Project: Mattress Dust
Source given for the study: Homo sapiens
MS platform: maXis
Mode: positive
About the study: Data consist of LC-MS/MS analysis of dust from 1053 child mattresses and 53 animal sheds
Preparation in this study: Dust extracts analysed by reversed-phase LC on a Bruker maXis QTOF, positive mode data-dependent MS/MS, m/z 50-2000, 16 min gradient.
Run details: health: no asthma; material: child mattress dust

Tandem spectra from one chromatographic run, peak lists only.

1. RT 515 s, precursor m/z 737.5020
x 737.5015, y 100

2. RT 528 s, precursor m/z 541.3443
x 133.0870, y 6 | x 144.0757, y 4 | x 166.0886, y 4 | x 177.1115, y 6 | x 283.2686, y 5
x 334.1872, y 3 | x 541.3459, y 100

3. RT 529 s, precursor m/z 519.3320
x 133.0868, y 6 | x 144.0791, y 4 | x 162.9896, y 8 | x 359.2139, y 4 | x 375.2227, y 6
x 516.8217, y 6 | x 517.3698, y 100 | x 519.3307, y 93

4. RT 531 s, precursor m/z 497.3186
x 133.0848, y 5 | x 166.0899, y 4 | x 177.1125, y 5 | x 221.1380, y 3 | x 289.1671, y 3
x 333.1935, y 7 | x 377.2213, y 5 | x 421.2308, y 4 | x 427.2075, y 8 | x 494.3015, y 3
x 494.8051, y 5 | x 497.3177, y 100

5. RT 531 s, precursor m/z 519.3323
x 133.0902, y 6 | x 144.0765, y 7 | x 160.9742, y 5 | x 162.9908, y 4 | x 180.9983, y 5
x 289.1578, y 4 | x 359.2090, y 5 | x 375.2247, y 8 | x 516.3274, y 4 | x 517.3719, y 65
x 519.3326, y 100

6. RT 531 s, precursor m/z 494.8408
x 144.0794, y 53 | x 166.0871, y 44 | x 177.1113, y 72 | x 333.1841, y 57 | x 375.2046, y 46
x 377.2131, y 53 | x 427.2098, y 100

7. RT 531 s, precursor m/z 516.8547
x 133.0869, y 100 | x 177.1122, y 84 | x 188.1014, y 50 | x 375.2258, y 48

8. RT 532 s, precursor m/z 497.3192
x 133.0881, y 5 | x 144.0762, y 9 | x 166.0889, y 4 | x 333.1884, y 5 | x 427.2133, y 11
x 497.3181, y 100

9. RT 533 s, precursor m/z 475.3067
x 133.0864, y 5 | x 166.0890, y 7 | x 177.1127, y 4 | x 221.1371, y 6 | x 333.1874, y 9
x 472.2969, y 7 | x 472.7937, y 5 | x 473.3447, y 70 | x 475.3060, y 100

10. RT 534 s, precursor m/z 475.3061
x 144.0769, y 5 | x 177.1124, y 8 | x 421.2395, y 5 | x 472.2905, y 7 | x 472.7859, y 6
x 473.3428, y 39 | x 473.8003, y 5 | x 475.3051, y 100

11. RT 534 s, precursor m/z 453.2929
x 177.1143, y 6 | x 450.7895, y 6 | x 453.2920, y 100

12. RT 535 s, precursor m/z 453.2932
x 133.0929, y 6 | x 184.0438, y 9 | x 333.1922, y 8 | x 451.2797, y 7 | x 453.2915, y 100

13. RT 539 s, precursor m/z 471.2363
x 142.9392, y 18 | x 391.2794, y 6 | x 471.2361, y 100

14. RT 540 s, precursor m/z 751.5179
x 133.0881, y 1 | x 751.5173, y 100

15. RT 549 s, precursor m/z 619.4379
x 537.3054, y 3 | x 619.4379, y 100

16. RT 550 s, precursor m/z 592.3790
x 133.0864, y 5 | x 144.0780, y 9 | x 166.0904, y 5 | x 592.3806, y 100

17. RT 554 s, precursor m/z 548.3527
x 133.0860, y 6 | x 144.0752, y 7 | x 166.0946, y 5 | x 177.1139, y 6 | x 333.1958, y 5
x 545.4045, y 8 | x 548.3516, y 100

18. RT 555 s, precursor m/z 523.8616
x 133.0869, y 78 | x 134.0901, y 30 | x 144.0772, y 88 | x 166.0904, y 100 | x 177.1134, y 73
x 188.1008, y 34 | x 289.1599, y 30 | x 333.1819, y 55 | x 377.2149, y 47 | x 457.3100, y 33
x 479.2335, y 34

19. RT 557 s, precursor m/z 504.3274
x 133.0860, y 4 | x 144.0770, y 3 | x 166.0909, y 2 | x 177.1135, y 2 | x 221.1388, y 2
x 333.1822, y 3 | x 377.2128, y 2 | x 501.8214, y 2 | x 502.3354, y 2 | x 504.3270, y 100

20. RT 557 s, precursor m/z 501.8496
x 133.0871, y 100 | x 144.0771, y 73 | x 166.0928, y 32 | x 177.1145, y 47 | x 188.1017, y 37
x 289.1575, y 34 | x 333.1841, y 93 | x 377.2155, y 48 | x 419.2315, y 29

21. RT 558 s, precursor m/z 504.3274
x 133.0857, y 9 | x 177.1152, y 10 | x 289.1649, y 8 | x 502.3229, y 7 | x 502.3697, y 8
x 504.3259, y 100

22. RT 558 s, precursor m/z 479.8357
x 133.0874, y 100 | x 144.0781, y 41 | x 166.0901, y 23 | x 177.1125, y 74 | x 188.1016, y 20
x 289.1595, y 27 | x 333.1893, y 59 | x 377.2144, y 40 | x 413.2867, y 21 | x 437.2329, y 21
x 441.3080, y 29

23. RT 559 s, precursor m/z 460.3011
x 333.1905, y 4 | x 457.2904, y 4 | x 460.2993, y 100

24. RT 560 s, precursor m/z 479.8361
x 133.0878, y 100 | x 177.1105, y 56 | x 333.1897, y 78

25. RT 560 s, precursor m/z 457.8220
x 133.0865, y 92 | x 144.0768, y 73 | x 177.1154, y 100 | x 277.0959, y 57 | x 377.2191, y 67
x 437.2344, y 64

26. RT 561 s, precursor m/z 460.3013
x 133.0826, y 8 | x 144.0787, y 6 | x 177.1125, y 4 | x 333.1852, y 5 | x 457.7910, y 4
x 460.3004, y 100

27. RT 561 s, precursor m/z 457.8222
x 133.0868, y 100 | x 144.0783, y 96 | x 166.0880, y 75 | x 377.2139, y 95

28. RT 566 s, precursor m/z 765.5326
x 765.2751, y 1 | x 765.5329, y 100

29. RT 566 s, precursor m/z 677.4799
x 676.0842, y 13 | x 676.4131, y 4 | x 676.7484, y 6 | x 677.4814, y 100

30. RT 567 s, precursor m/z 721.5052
x 721.5053, y 100
